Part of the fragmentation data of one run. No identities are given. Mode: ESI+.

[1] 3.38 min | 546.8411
weak (0-10%): 117.0920; 134.0879; 188.1018; 221.1361; 232.1221; 243.1587; 339.1112; 538.3236
medium (10-30%): 89.0578; 133.0854; 177.1131; 233.0797; 338.1100
strong (30-100%): 337.1034

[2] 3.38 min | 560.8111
weak (0-10%): 144.0788; 337.1076; 550.3061; 557.2894; 558.3265
medium (10-30%): 89.0573; 133.0848; 232.1298; 276.1559; 549.3206; 549.8194; 557.8215; 558.8300
strong (30-100%): 560.8141

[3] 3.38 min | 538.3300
medium (10-30%): 80.0540; 102.0671; 124.0793; 155.0972; 164.1049; 175.0949; 221.1357; 243.1520; 325.1237; 337.1060
strong (30-100%): 89.0581; 133.0844; 177.1117; 199.1257

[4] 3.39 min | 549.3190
weak (0-10%): 117.0891; 144.0765; 166.0909; 177.1124; 188.1030; 210.1115; 233.0789; 265.1620; 283.1697; 546.8059
medium (10-30%): 89.0579; 133.0854; 338.1078
strong (30-100%): 337.1054

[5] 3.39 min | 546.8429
weak (0-10%): 89.0592; 133.0893; 177.1081; 188.1064; 221.1310; 243.1529; 265.1676; 317.1774; 339.1180; 544.3058; 545.2922
medium (10-30%): 233.0793; 338.1080
strong (30-100%): 337.1040

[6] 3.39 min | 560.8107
medium (10-30%): 87.0428; 155.0953; 199.1242; 221.1355; 265.1628; 338.1104; 349.1622; 549.3172; 557.8194
strong (30-100%): 89.0581; 133.0850; 177.1112; 337.1017; 560.8118

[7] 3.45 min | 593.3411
weak (0-10%): 221.1342; 285.1590; 470.2622
medium (10-30%): 89.0581; 133.0835; 177.1093; 283.1665; 345.1796; 467.2369; 468.2474
strong (30-100%): 307.1688; 343.1639; 344.1730; 591.3155

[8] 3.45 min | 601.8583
medium (10-30%): 144.0749; 146.0960; 177.1089; 210.1166; 291.1649; 337.0995; 365.1415; 391.2249; 593.8428; 594.3550
strong (30-100%): 133.0841; 289.1029; 593.3482; 601.8619

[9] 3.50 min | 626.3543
medium (10-30%): 87.0419; 134.0891; 265.1626; 337.0922; 344.1747; 468.2467; 594.3430; 623.3339
strong (30-100%): 89.0587; 133.0844; 177.1124; 221.1401; 593.3350; 626.3506

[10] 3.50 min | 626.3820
medium (10-30%): 80.0519; 102.0668; 199.1239; 212.1283; 232.1229; 243.1481; 265.1622; 329.1461; 468.2482
strong (30-100%): 89.0583; 133.0849; 151.0352; 177.1120; 221.1366

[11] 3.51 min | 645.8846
medium (10-30%): 102.0676; 221.1346; 331.1479; 332.1636; 633.2963; 643.4093; 643.9026
strong (30-100%): 89.0569; 133.0859; 149.0607; 177.1100; 337.1038; 635.4038; 645.8882

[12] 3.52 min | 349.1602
weak (0-10%): 160.9849; 241.1003; 267.1601; 301.1116; 303.1375; 321.1892; 347.1528
medium (10-30%): 149.0558; 197.0101; 211.1330; 224.1301; 331.1845; 347.1831
strong (30-100%): 349.1631

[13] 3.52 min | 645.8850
medium (10-30%): 87.0428; 102.0670; 131.0683; 175.1073; 199.1217; 210.1143; 243.1531; 421.1773
strong (30-100%): 89.0577; 133.0839; 177.1108; 221.1327; 337.1010; 645.8932

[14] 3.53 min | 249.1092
weak (0-10%): 93.0672; 132.0431; 142.1017; 143.0560; 143.0720; 146.0611; 149.9909; 152.0756; 161.0937; 173.0154; 179.0816; 179.1037; 241.1177
strong (30-100%): 249.1070

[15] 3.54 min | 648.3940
weak (0-10%): 89.0575; 131.0693; 149.0619; 155.1000; 177.1127; 179.0009; 221.1388; 221.2026; 335.1790; 365.1393; 645.3570
medium (10-30%): 133.0839; 338.1069
strong (30-100%): 337.1040

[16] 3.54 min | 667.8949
medium (10-30%): 276.2002; 587.3672; 656.9072
strong (30-100%): 89.0575; 133.0842; 144.0773; 177.1106; 210.1147; 351.1736; 351.2122; 659.3989; 659.8869; 665.4168; 666.2968

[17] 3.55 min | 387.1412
medium (10-30%): 284.9419; 292.1061; 293.0795; 307.0977
strong (30-100%): 131.0473; 167.0663; 265.0847; 282.0844; 319.0922; 337.1094; 351.1245; 369.1343; 370.1332; 385.2335

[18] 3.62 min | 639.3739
medium (10-30%): 180.0988; 257.1326; 301.1499; 329.1468; 337.1002; 470.2603; 637.2145
strong (30-100%): 343.1643; 344.1705; 468.2495; 469.2573; 593.3287; 594.3344; 639.3820

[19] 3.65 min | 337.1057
weak (0-10%): 112.0414; 132.0111; 133.9169; 135.0772; 161.0484; 175.0409; 189.1070; 230.1019; 241.0660; 313.0441; 318.1048; 335.2230
medium (10-30%): 335.1835
strong (30-100%): 337.1039

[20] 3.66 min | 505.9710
medium (10-30%): 80.0535; 124.0779; 155.1008; 165.0867; 197.0122; 199.1224; 233.0803; 243.1511; 399.0699; 403.7191
strong (30-100%): 89.0575; 133.0848; 177.1105; 221.1408

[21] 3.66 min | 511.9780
medium (10-30%): 80.0532; 105.0361; 123.0438; 124.0808; 166.0888; 199.1269; 509.2405; 509.2836
strong (30-100%): 89.0579; 102.0670; 133.0840; 146.0945; 155.1000; 177.1147

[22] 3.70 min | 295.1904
medium (10-30%): 105.0297; 121.0952; 125.0566; 127.1080; 191.1081; 197.0126; 197.1122; 215.0235; 259.1707; 277.1817; 277.2257; 293.1669
strong (30-100%): 209.1165; 295.1915

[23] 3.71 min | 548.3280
weak (0-10%): 89.0573; 133.0816; 144.0787; 151.1031; 177.1105; 221.1370; 265.1443; 335.1818; 336.1808; 338.0433; 422.2480
medium (10-30%): 233.0763; 338.1056
strong (30-100%): 337.1046

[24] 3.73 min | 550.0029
weak (0-10%): 89.0593; 102.0661; 111.0725; 124.0787; 167.0783; 177.1111; 199.0600; 380.0420; 548.3245
medium (10-30%): 133.0845; 181.0488; 233.0775; 338.1051
strong (30-100%): 337.1046

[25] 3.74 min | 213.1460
weak (0-10%): 99.0417; 106.0351; 133.0991; 135.1177; 136.1186; 138.0999; 150.0645; 153.0997; 176.1486; 194.1590; 196.0589
medium (10-30%): 105.0317; 149.0584
strong (30-100%): 213.1469

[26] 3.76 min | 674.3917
weak (0-10%): 337.1023; 343.1632; 363.1781; 365.1060; 365.1386; 365.1824; 365.2213; 382.2221; 423.2180
medium (10-30%): 257.1281; 424.2201; 549.3075; 550.3141
strong (30-100%): 674.3898

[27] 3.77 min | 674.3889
weak (0-10%): 151.0381; 257.1326; 359.1512; 361.1814; 363.1954; 425.2209; 592.9603
medium (10-30%): 163.1038; 337.1043; 423.2184; 549.2962
strong (30-100%): 365.1377; 424.2230; 674.3926

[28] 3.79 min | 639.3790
medium (10-30%): 329.1511; 343.1699; 345.1774; 417.1612; 469.2513; 495.1524; 507.2788; 591.3081; 637.2265
strong (30-100%): 344.1715; 468.2493; 593.3302; 594.3419; 639.3707

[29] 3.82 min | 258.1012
medium (10-30%): 104.9992; 147.0816; 160.9892; 177.0694; 182.0768; 197.0087; 215.0196; 228.0934; 229.0775
strong (30-100%): 105.0314; 163.0743; 164.0788; 238.0830; 258.0986

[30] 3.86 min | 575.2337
weak (0-10%): 197.0121; 262.1139; 297.1106; 336.1831; 337.1945; 339.1076; 365.1300; 366.1420; 493.9648; 571.8156; 573.3221
medium (10-30%): 338.1045
strong (30-100%): 261.1079; 337.1044

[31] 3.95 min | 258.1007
weak (0-10%): 117.0906; 191.0589; 198.0135; 240.1264
medium (10-30%): 105.0327; 160.9891; 163.0748; 164.0780; 179.0025; 197.0831; 206.0874
strong (30-100%): 197.0127; 215.0215; 258.1017

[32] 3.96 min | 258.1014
weak (0-10%): 145.0704; 160.9900; 191.0582; 209.0656; 240.1302
medium (10-30%): 105.0328; 163.0747; 164.0784; 179.0008; 197.0831; 206.0857
strong (30-100%): 197.0121; 215.0223; 258.1013

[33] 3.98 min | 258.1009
weak (0-10%): 117.0917; 191.0590; 216.0279; 240.1280
medium (10-30%): 105.0324; 160.9901; 163.0737; 164.0768; 179.0009; 197.0842; 206.0878
strong (30-100%): 197.0109; 215.0215; 258.1014

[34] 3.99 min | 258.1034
weak (0-10%): 117.0882; 209.0666; 216.0270; 255.0474
medium (10-30%): 105.0317; 160.9916; 164.0803; 179.0027; 197.0835; 206.0892
strong (30-100%): 163.0743; 197.0121; 215.0235; 258.1018

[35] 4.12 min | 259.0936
weak (0-10%): 206.0918
strong (30-100%): 259.0936

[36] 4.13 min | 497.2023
weak (0-10%): 115.0538; 262.1122; 285.1094; 377.1624; 437.1748; 459.2879; 494.3385
medium (10-30%): 260.0970; 497.2018
strong (30-100%): 259.0936; 261.1093

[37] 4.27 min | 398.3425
weak (0-10%): 125.0581; 149.0611; 161.1322; 170.1595; 175.0331; 221.1242; 296.0963; 345.2404; 354.7704; 365.1586; 396.3329
strong (30-100%): 398.3417

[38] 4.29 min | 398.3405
weak (0-10%): 126.0987; 137.0966; 143.1076; 149.0570; 161.9953; 197.0112; 199.0653; 349.1555; 360.1015; 363.1431; 365.2428; 380.2513; 384.1098
strong (30-100%): 398.3419

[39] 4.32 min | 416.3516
weak (0-10%): 125.0917; 142.0781; 149.0586; 151.0682; 151.1037; 177.1128; 214.0829; 220.1150; 225.1475; 241.0420; 255.2082; 333.0833
medium (10-30%): 273.2231
strong (30-100%): 416.3538

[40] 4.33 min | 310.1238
weak (0-10%): 82.9872; 119.0352; 167.9565; 184.9626; 197.9955
medium (10-30%): 223.0152; 254.0584; 279.0814; 293.2125; 310.1202
strong (30-100%): 100.0197; 116.0153; 118.0312; 166.9554

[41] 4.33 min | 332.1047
weak (0-10%): 105.0308; 121.0772; 149.0286; 150.0598; 191.9947; 195.0396; 215.0201; 270.1459; 276.0391; 295.2189
medium (10-30%): 140.0128; 177.0282
strong (30-100%): 149.0588; 332.1063

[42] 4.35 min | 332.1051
weak (0-10%): 97.0921; 105.0330; 109.0995; 149.9111; 150.0298; 150.0613; 151.0690; 152.0145; 211.9614; 284.6911
strong (30-100%): 140.0137; 149.0596; 177.0279; 332.1063

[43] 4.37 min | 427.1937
medium (10-30%): 101.0218; 105.0330; 117.0846; 159.0660; 163.0776; 177.0483; 233.0796; 274.0873; 275.1338; 295.0977; 304.1229; 425.2098; 425.2458
strong (30-100%): 149.0591

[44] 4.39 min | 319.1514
weak (0-10%): 105.0301; 109.0601; 140.0826; 150.0609; 169.0996; 184.1317; 189.0957; 197.0092; 199.1503; 225.0947; 317.0887; 317.1670
medium (10-30%): 149.0590
strong (30-100%): 319.1528

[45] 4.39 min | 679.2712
weak (0-10%): 95.0468; 152.9132; 309.1976; 351.2063; 365.0787; 367.1350; 384.1644; 595.2668; 676.4066; 677.4045
medium (10-30%): 338.1068; 366.1415
strong (30-100%): 337.1055; 365.1363

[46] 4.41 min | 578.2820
weak (0-10%): 143.0857; 201.1317; 337.0486; 442.2132; 463.2605; 501.2220; 575.3199
medium (10-30%): 262.1141; 366.1423; 441.2119
strong (30-100%): 261.1093; 337.1042; 338.1071; 365.1375

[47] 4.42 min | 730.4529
weak (0-10%): 261.0970; 337.1077; 420.2605; 459.7829; 478.2620; 479.2763; 481.2906; 605.3192; 606.3718; 728.4449
medium (10-30%): 313.1920; 480.2843; 605.3664
strong (30-100%): 730.4548

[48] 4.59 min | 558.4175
medium (10-30%): 315.0285; 355.2474; 381.2217
strong (30-100%): 117.0897; 149.0587; 175.1302; 175.1435; 227.1215; 337.1017; 351.2118; 365.0270; 541.4089; 555.2740; 558.4230

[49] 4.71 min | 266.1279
medium (10-30%): 89.0228; 149.0095; 173.0824; 190.9851; 201.0417
strong (30-100%): 140.0047; 154.0012; 163.0064; 182.0337; 191.0385; 210.0663; 219.0539; 237.0659; 238.0942

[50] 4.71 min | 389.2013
weak (0-10%): 140.0022; 163.0070; 182.0328; 189.0463; 191.0375; 201.0413; 219.0527; 237.0652; 303.1140; 349.1115
medium (10-30%): 154.0036; 210.0636
strong (30-100%): 238.0978; 266.1278

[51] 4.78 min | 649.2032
weak (0-10%): 123.0826; 149.0611; 333.1959; 335.2023; 336.0866; 337.2076; 339.1055; 365.1395; 629.3498; 647.3335; 647.3680
medium (10-30%): 335.0886; 338.1082
strong (30-100%): 337.1044

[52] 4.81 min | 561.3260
strong (30-100%): 125.0945; 157.0847; 171.1021; 189.1125; 213.1101; 227.1278; 245.1391; 355.2088; 369.2241; 373.2211; 387.2397; 401.2166; 525.3008; 543.3103

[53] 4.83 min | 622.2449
weak (0-10%): 337.0388; 338.1067; 354.0995; 383.2202; 417.2483; 602.3571; 619.3860
medium (10-30%): 215.0902; 243.1427; 365.1305; 393.0628; 413.2383; 620.4048
strong (30-100%): 337.1041

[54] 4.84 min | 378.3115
weak (0-10%): 170.0018; 207.1516; 284.0939; 293.0947; 313.2145; 319.1967; 334.1532; 358.2827
medium (10-30%): 149.0577; 303.0316; 305.2974; 306.3000; 332.3048
strong (30-100%): 378.3112

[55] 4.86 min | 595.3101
weak (0-10%): 149.0623; 203.9019; 375.2138; 407.1976; 435.1871; 514.2708; 575.3217; 593.2974
medium (10-30%): 307.0939; 308.0978; 337.1114; 377.1949; 593.3356
strong (30-100%): 595.3106

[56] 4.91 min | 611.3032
weak (0-10%): 173.1399; 197.0727; 211.0888; 357.2090; 365.1045; 365.1395; 424.2036; 437.2131; 496.2240; 609.2489; 609.3361; 609.4014
medium (10-30%): 423.2004
strong (30-100%): 611.3055

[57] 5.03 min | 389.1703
medium (10-30%): 97.1019; 145.0986; 147.1178; 163.1079; 186.1370; 197.0820; 199.1470; 212.1486; 237.1644; 325.2562; 353.2136; 355.2713; 371.2590
strong (30-100%): 389.1679

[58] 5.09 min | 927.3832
weak (0-10%): 83.0497; 167.0855; 365.2119; 425.2365; 567.2609; 747.3262; 807.3431; 868.3599; 869.3709; 924.9957
medium (10-30%): 867.3653; 923.0178; 924.0102
strong (30-100%): 927.3848

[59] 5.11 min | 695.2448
weak (0-10%): 149.0552; 231.0680; 292.0265; 335.2147; 336.2246; 337.2379; 338.1062; 381.2323; 382.0121; 461.2515; 693.4321
medium (10-30%): 337.1070; 382.1334
strong (30-100%): 381.1291

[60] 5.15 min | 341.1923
weak (0-10%): 97.0679; 121.0914; 149.0578; 203.0760; 235.1824; 237.1936; 249.1192; 285.8920; 325.1378; 339.2582
medium (10-30%): 339.1106
strong (30-100%): 105.0301; 163.0743; 341.1947

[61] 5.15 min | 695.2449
weak (0-10%): 223.2437; 259.0945; 335.2163; 338.1106; 353.1916; 365.1365; 381.0558; 383.1479; 395.1634; 693.3484; 693.4186
medium (10-30%): 337.1079; 382.1330
strong (30-100%): 381.1302

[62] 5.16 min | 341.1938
weak (0-10%): 163.0415; 164.0758; 195.0903; 242.1475; 250.8858; 283.1589; 285.1252; 295.1512; 305.1768; 305.2390
medium (10-30%): 105.0311; 339.1070
strong (30-100%): 163.0749; 341.1920

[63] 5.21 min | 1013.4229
weak (0-10%): 128.0613; 175.1128; 193.0943; 331.2049; 391.2321; 593.2717; 654.2383; 674.4172; 773.3348; 833.3541; 893.3678; 953.4100; 954.4443
strong (30-100%): 1013.4252

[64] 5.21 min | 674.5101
weak (0-10%): 227.1214; 321.1155; 361.1674; 366.1333; 671.3952
medium (10-30%): 149.0605; 175.1379; 335.2204; 338.1100; 359.1349; 363.1232; 657.4700
strong (30-100%): 337.1062; 365.1360

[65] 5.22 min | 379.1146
weak (0-10%): 95.0809; 115.1103; 119.0907; 121.0238; 125.0918; 163.0720; 164.0808; 179.0710; 195.1347; 197.0048; 303.1384; 360.3433
medium (10-30%): 377.2355
strong (30-100%): 379.1106

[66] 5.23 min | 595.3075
weak (0-10%): 125.0957; 171.0990; 311.1289; 349.0489; 355.1646; 381.1293; 385.2242; 437.2110; 477.2045; 592.2870
medium (10-30%): 335.2294; 593.3049; 593.3688
strong (30-100%): 595.3096

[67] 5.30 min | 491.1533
weak (0-10%): 105.0324; 150.0620; 160.9904; 179.0011; 197.0121; 215.0223; 267.0528; 285.0632; 335.0985; 371.0783; 475.1048; 476.1120
medium (10-30%): 149.0588
strong (30-100%): 334.0959

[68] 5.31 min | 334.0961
weak (0-10%): 106.0353; 151.0641; 160.9901; 179.0012; 197.0115; 215.0224
medium (10-30%): 105.0321; 150.0625; 334.0958
strong (30-100%): 149.0589

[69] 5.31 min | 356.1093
weak (0-10%): 95.0809; 135.1139; 160.9929; 179.0005; 197.0120; 208.0543; 215.0230; 267.0558; 285.0663; 286.0713; 311.0777
medium (10-30%): 105.0326; 356.1096
strong (30-100%): 149.0585

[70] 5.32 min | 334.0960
weak (0-10%): 105.0327; 151.0639; 179.0012; 197.0125; 215.0215
medium (10-30%): 150.0625; 334.0965
strong (30-100%): 149.0589

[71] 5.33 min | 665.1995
weak (0-10%): 149.0603; 227.1250; 334.0948; 351.0873; 351.1246; 351.1776; 351.2116; 354.0771; 373.2271; 663.2703; 663.3655
medium (10-30%): 338.1066; 353.0769
strong (30-100%): 337.1042

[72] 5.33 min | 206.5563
weak (0-10%): 145.0995; 169.0013; 186.0516
medium (10-30%): 106.0361; 150.9848; 151.9872; 160.9904; 165.1127; 178.8537; 178.9960; 204.0544
strong (30-100%): 105.0321; 195.0477; 197.0098

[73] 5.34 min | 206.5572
weak (0-10%): 77.0370; 124.0875; 131.0846; 160.9955; 164.1123; 166.0918
medium (10-30%): 106.0318; 132.9698; 150.9831; 165.1138; 179.0001
strong (30-100%): 105.0325; 195.0490; 197.0130

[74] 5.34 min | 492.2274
weak (0-10%): 105.0325; 160.9917; 179.0014; 197.0117; 215.0220; 285.0657; 336.0962; 371.0802; 389.0888; 475.1075; 476.1100
medium (10-30%): 149.0586; 335.0999
strong (30-100%): 334.0970

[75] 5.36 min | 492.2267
weak (0-10%): 105.0327; 150.0593; 160.9906; 179.0007; 197.0124; 215.0230; 285.0644; 336.0951; 371.0825; 475.1033; 476.1081
medium (10-30%): 149.0588; 335.0975
strong (30-100%): 334.0960

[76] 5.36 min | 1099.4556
weak (0-10%): 183.1166; 391.0965; 477.2628; 619.2770; 740.3421; 799.3486; 860.3774; 981.4318; 1039.4244; 1040.4287; 1041.4540; 1095.4878
medium (10-30%): 979.4036
strong (30-100%): 1099.4595

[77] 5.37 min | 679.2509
weak (0-10%): 163.0767; 334.0976; 337.0336; 338.1043; 363.1206; 363.1567; 365.0660; 365.1978; 367.1368; 677.3720; 677.4476
medium (10-30%): 366.1391
strong (30-100%): 337.1042; 365.1356

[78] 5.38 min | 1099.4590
weak (0-10%): 417.2430; 477.2611; 739.3395; 799.3550; 859.3729; 860.3769; 919.4028; 920.3900; 979.4185; 980.4269; 1040.4468; 1041.4390
medium (10-30%): 1039.4467
strong (30-100%): 1099.4594

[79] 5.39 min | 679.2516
weak (0-10%): 149.0591; 195.8760; 339.1105; 341.1842; 363.1223; 365.2318; 367.1444; 439.2591; 449.6857; 677.4420
medium (10-30%): 338.1064; 366.1418
strong (30-100%): 337.1042; 365.1366

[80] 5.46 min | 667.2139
weak (0-10%): 233.0795; 337.2261; 339.1131; 340.2505; 353.0998; 354.1000; 355.2152; 356.2217; 373.2242; 391.2331; 665.3387
medium (10-30%): 338.1081; 339.2498
strong (30-100%): 337.1049

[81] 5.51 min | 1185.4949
weak (0-10%): 181.1027; 443.2626; 705.3243; 825.3646; 885.3995; 945.4092; 1005.4330; 1006.4310; 1066.4536; 1127.4911
medium (10-30%): 1065.4501; 1125.4784; 1126.4717
strong (30-100%): 1185.4962

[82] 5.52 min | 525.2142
weak (0-10%): 99.0802; 105.0288; 149.0608; 261.1073; 269.0765; 295.2139; 305.0986; 409.1225; 410.1335; 419.2401; 506.3853; 523.3217
medium (10-30%): 157.0832
strong (30-100%): 525.2083

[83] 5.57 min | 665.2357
weak (0-10%): 335.2008; 339.1087; 352.0858; 353.1243; 663.3416
medium (10-30%): 338.1091; 352.1231
strong (30-100%): 337.1028; 351.1203

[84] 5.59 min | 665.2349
weak (0-10%): 339.1102; 351.0518; 353.1223; 663.3694; 663.4135
medium (10-30%): 338.1077; 352.1208
strong (30-100%): 337.1034; 351.1192

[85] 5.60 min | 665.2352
weak (0-10%): 335.1238; 336.1323; 339.1064; 351.0349; 353.1254
medium (10-30%): 338.1069; 352.1243
strong (30-100%): 337.1042; 351.1195

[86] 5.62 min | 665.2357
weak (0-10%): 89.0571; 133.0840; 177.1113; 335.1223; 339.1086; 353.1227; 365.1378; 663.2990; 663.3561; 663.4283
medium (10-30%): 338.1084; 352.1221
strong (30-100%): 337.1041; 351.1201

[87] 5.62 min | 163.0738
weak (0-10%): 91.0552; 135.0462
medium (10-30%): 119.0477
strong (30-100%): 105.0310; 163.0745

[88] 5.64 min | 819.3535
medium (10-30%): 152.0583; 177.1091; 199.0485; 216.1609; 298.1682; 451.2275; 474.0529; 519.2455; 579.2626; 579.8062; 659.3610; 816.3742
strong (30-100%): 759.3354; 819.3544

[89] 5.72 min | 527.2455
weak (0-10%): 143.1026; 251.1355; 251.2043; 264.1174; 270.8419; 383.2015; 511.4042
medium (10-30%): 149.0588; 157.0972; 163.0761; 242.2833; 261.1098; 467.2262
strong (30-100%): 527.2439

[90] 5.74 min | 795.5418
weak (0-10%): 236.0975; 265.1584; 267.1491; 339.2922; 423.1702; 483.0416; 489.8318; 592.3477; 705.3098; 774.5841; 791.5862; 793.4387; 793.4788
strong (30-100%): 795.5443

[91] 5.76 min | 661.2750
weak (0-10%): 210.1310; 339.1900
medium (10-30%): 235.0364; 291.0996; 338.1046; 346.1829; 348.1060; 348.1675; 349.2007; 365.1359; 659.3186
strong (30-100%): 337.1028; 345.1786; 347.1577

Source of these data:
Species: Homo sapiens
Instrument: maXis
Material: feces
Title: Danone fermentation study
Keywords: fecal, fermentation, fermented foods
